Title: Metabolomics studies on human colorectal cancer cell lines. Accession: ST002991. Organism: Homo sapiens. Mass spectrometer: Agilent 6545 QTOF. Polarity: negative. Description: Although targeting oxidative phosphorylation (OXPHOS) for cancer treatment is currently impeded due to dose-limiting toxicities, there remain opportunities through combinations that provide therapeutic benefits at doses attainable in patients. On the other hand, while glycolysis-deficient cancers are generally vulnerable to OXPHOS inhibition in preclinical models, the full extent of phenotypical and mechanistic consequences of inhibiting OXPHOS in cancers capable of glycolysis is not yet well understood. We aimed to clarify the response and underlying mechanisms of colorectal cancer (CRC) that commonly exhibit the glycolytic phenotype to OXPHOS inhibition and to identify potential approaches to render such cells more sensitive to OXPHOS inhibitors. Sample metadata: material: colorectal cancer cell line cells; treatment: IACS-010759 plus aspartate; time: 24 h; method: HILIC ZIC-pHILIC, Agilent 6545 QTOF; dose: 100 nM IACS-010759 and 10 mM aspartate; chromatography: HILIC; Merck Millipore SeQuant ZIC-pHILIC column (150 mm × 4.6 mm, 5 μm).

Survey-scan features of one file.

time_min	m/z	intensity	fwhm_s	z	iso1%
4.54	230.159	2.3e3	3	-	-
4.55	201.076	6.9e3	5	-	-
4.55	213.076	5.0e3	7	-	-
4.55	287.149	4.6e3	14	-	-
4.55	512.334	4.4e3	3	-	-
4.55	261.132	4.2e3	5	-	-
4.55	229.107	3.8e3	7	-	-
4.55	402.213	3.7e3	5	-	-
4.55	257.102	3.4e3	13	-	-
4.55	185.081	3.3e3	20	-	-
4.55	333.155	3.2e3	5	-	-
4.55	313.169	3.1e3	8	-	-
4.55	372.236	3.0e3	3	-	-
4.55	231.122	3.0e3	7	-	-
4.55	331.182	2.7e3	3	-	-
4.55	294.178	2.5e3	42	-	-
4.55	199.060	2.5e3	26	-	-
4.55	329.186	2.3e3	7	-	-
4.56	227.128	7.3e3	6	-	-
4.56	200.129	5.6e3	4	-	-
4.56	344.207	5.5e3	4	1	34
4.56	227.147	4.8e3	5	-	-
4.56	330.192	4.8e3	6	-	-
4.56	388.196	4.1e3	3	-	-
4.56	187.061	4.0e3	6	-	-
4.56	259.118	3.9e3	11	-	-
4.56	359.170	3.6e3	22	-	-
4.56	315.141	2.6e3	13	-	-
4.56	200.145	2.5e3	4	-	-
4.56	173.081	2.3e3	3	-	-
4.60	416.112	2.9e3	11	-	-
4.61	717.554	2.7e3	4	-	-
4.64	112.015	5.3e3	101	-	-
4.66	418.098	5.4e3	7	-	-
4.68	603.986	2.4e3	14	-	-
4.70	904.550	2.9e3	44	-	-
4.71	765.560	2.8e3	8	-	-
4.71	842.550	2.5e3	35	-	-
4.72	311.188	3.3e3	13	-	-
4.73	765.515	2.5e3	7	-	-
4.74	435.104	3.4e3	16	-	-
4.74	149.994	2.4e3	68	-	-
4.77	120.053	7.2e3	49	-	-
4.77	190.069	2.4e3	7	-	-
4.77	227.146	2.3e3	25	-	-
4.78	236.111	3.0e3	5	-	-
4.78	765.545	3.0e3	6	-	-
4.78	644.987	2.4e3	7	-	-
4.79	169.098	4.5e3	30	-	-
4.80	562.898	4.9e3	7	-	-
4.83	92.025	2.3e3	53	-	-
4.86	250.976	2.5e3	14	-	-
4.87	112.028	2.5e3	93	-	-
4.89	418.099	5.8e3	11	-	-
4.89	876.521	2.4e3	37	-	-
4.90	189.046	2.3e3	7	-	-
4.93	122.912	3.5e3	83	-	-
4.95	139.015	2.3e3	33	-	-
4.96	247.455	3.9e3	9	-	-
4.96	236.097	3.1e3	3	-	-
4.97	119.907	2.7e3	48	-	-
4.98	243.179	3.2e3	22	-	-
5.01	444.995	4.4e3	80	-	-
5.04	173.045	3.5e3	78	-	-
5.05	154.036	2.8e3	66	-	-
5.06	188.092	3.0e3	44	-	-
5.10	435.105	4.5e3	16	-	-
5.14	744.582	2.9e3	5	1	63
5.14	189.048	2.4e3	9	-	-
5.15	594.988	3.0e3	7	-	-
5.16	560.899	9.8e3	8	-	-
5.17	416.112	4.0e3	16	-	-
5.17	191.017	2.9e3	93	-	-
5.17	234.988	2.8e3	19	-	-
5.18	166.070	2.6e3	45	-	-
5.19	297.164	2.9e3	15	-	-
5.21	147.027	2.3e3	87	-	-
5.22	236.094	4.7e3	18	-	-
5.25	236.112	2.5e3	14	-	-
5.26	188.035	4.6e3	78	-	-
5.26	281.001	4.0e3	72	-	-
5.26	144.045	2.8e3	86	-	-
5.26	188.052	2.8e3	64	-	-
5.27	250.976	2.5e3	20	-	-
5.31	122.898	6.0e3	97	-	-
5.32	326.051	2.5e3	85	-	-
5.34	716.552	2.5e3	5	-	-
5.41	120.053	6.4e3	15	-	-
5.41	188.939	2.5e3	76	-	-
5.42	268.009	3.1e3	55	-	-
5.43	170.997	2.4e3	54	-	-
5.44	331.000	2.4e3	47	-	-
5.44	95.981	2.2e3	37	-	-
5.48	416.111	4.4e3	5	-	-
5.48	164.051	2.4e3	28	-	-
5.50	256.086	2.3e3	62	-	-
5.51	220.936	2.8e3	28	-	-
5.52	122.981	2.7e3	95	-	-
5.54	494.994	4.3e3	20	-	-
5.55	373.104	2.7e3	12	-	-
5.57	594.989	3.2e3	12	-	-
5.58	186.113	3.1e3	23	-	-
5.58	111.001	3.1e3	60	-	-
5.59	799.133	2.7e3	89	-	-
5.60	120.053	6.2e3	10	-	-
5.62	172.958	2.8e3	59	-	-
5.64	434.122	2.8e3	25	-	-
5.66	171.066	2.5e3	48	-	-
5.67	247.459	4.3e3	5	-	-
5.67	250.976	2.9e3	5	-	-
5.67	471.966	2.3e3	8	-	-
5.68	342.046	3.8e3	31	-	-
5.72	164.051	2.5e3	36	-	-
5.74	196.045	7.4e3	12	-	-
5.74	61.003	2.5e3	80	-	-
5.74	60.009	2.4e3	49	-	-
5.75	257.083	5.9e3	60	-	-
5.76	190.070	4.6e3	72	-	-
5.76	208.025	3.1e3	64	-	-
5.77	190.053	1.0e4	72	1	13
5.77	250.978	2.9e3	24	-	-
5.78	247.459	4.3e3	4	-	-
5.78	354.051	3.5e3	27	-	-
5.80	416.112	4.9e3	8	-	-
5.85	258.940	2.4e3	22	-	-
5.86	616.064	2.5e3	77	-	-
5.88	494.994	4.4e3	7	-	-
5.90	326.031	5.0e3	71	-	-
5.90	342.047	3.4e3	7	-	-
5.92	560.901	7.0e3	8	-	-
5.93	253.018	4.6e3	65	-	-
5.95	354.073	2.7e3	20	-	-
5.95	344.062	2.7e3	9	-	-
5.96	257.102	2.3e3	22	-	-
5.98	342.026	7.5e3	104	-	-
5.98	326.051	3.0e3	45	-	-
5.99	120.053	5.9e3	10	-	-
6.01	189.031	4.3e3	167	-	-
6.04	164.035	4.7e3	61	-	-
6.04	394.998	4.6e3	24	-	-
6.04	433.072	2.4e3	7	-	-
6.05	76.981	2.6e3	118	-	-
6.05	354.075	2.3e3	42	-	-
6.06	744.581	2.5e3	9	-	-
6.06	92.025	2.2e3	22	-	-
6.12	418.099	6.7e3	7	-	-
6.12	120.053	5.6e3	6	-	-
6.13	494.993	4.6e3	6	-	-
6.14	247.457	4.9e3	5	-	-
6.14	471.966	3.4e3	5	-	-
6.14	235.025	2.2e3	24	-	-
6.15	562.898	3.2e3	6	-	-
6.17	108.998	2.7e3	28	-	-
6.17	245.917	2.4e3	170	-	-
6.19	436.109	3.5e3	5	-	-
6.19	258.940	2.8e3	17	-	-
6.20	326.030	5.6e3	40	-	-
6.20	394.998	4.5e3	7	-	-
6.20	373.104	2.9e3	24	-	-
6.20	250.980	2.7e3	12	-	-
6.21	60.993	4.2e3	28	-	-
6.24	764.554	2.3e3	3	-	-
6.28	344.041	4.8e3	75	-	-
6.28	433.067	2.7e3	13	-	-
6.29	342.046	3.1e3	11	-	-
6.30	120.053	6.1e3	6	-	-
6.30	257.083	3.2e3	34	-	-
6.30	344.062	3.0e3	57	-	-
6.31	98.956	2.7e3	44	-	-
6.32	764.543	2.4e3	19	-	-
6.33	562.898	2.9e3	7	-	-
6.34	444.995	5.0e3	18	-	-
6.34	347.103	3.2e3	84	-	-
6.34	644.988	2.9e3	10	-	-
6.36	250.976	2.9e3	9	-	-
6.37	189.047	2.3e3	66	-	-
6.39	255.086	2.3e3	51	-	-
6.41	418.098	7.3e3	9	-	-
6.41	494.993	5.1e3	9	-	-
6.41	764.558	2.4e3	7	-	-
6.45	251.030	3.4e3	97	-	-
6.45	250.981	3.0e3	9	-	-
6.46	256.236	2.6e3	60	-	-
6.47	120.053	5.5e3	14	-	-
6.47	394.998	5.0e3	5	-	-
6.48	744.581	2.4e3	4	-	-
6.49	331.001	3.3e3	47	-	-
6.49	373.104	3.2e3	28	-	-
6.50	433.067	3.2e3	52	-	-
6.54	247.460	5.2e3	5	-	-
6.57	793.572	2.3e3	9	-	-
6.60	329.114	3.0e3	66	-	-
6.60	764.556	2.3e3	3	-	-
6.61	250.977	3.5e3	11	-	-
6.61	115.920	3.5e3	60	-	-
6.61	799.136	2.3e3	53	-	-
6.64	832.603	2.4e3	84	-	-
6.65	284.267	3.0e3	29	-	-
6.67	99.926	2.3e3	18	-	-
6.69	132.923	3.7e3	61	-	-
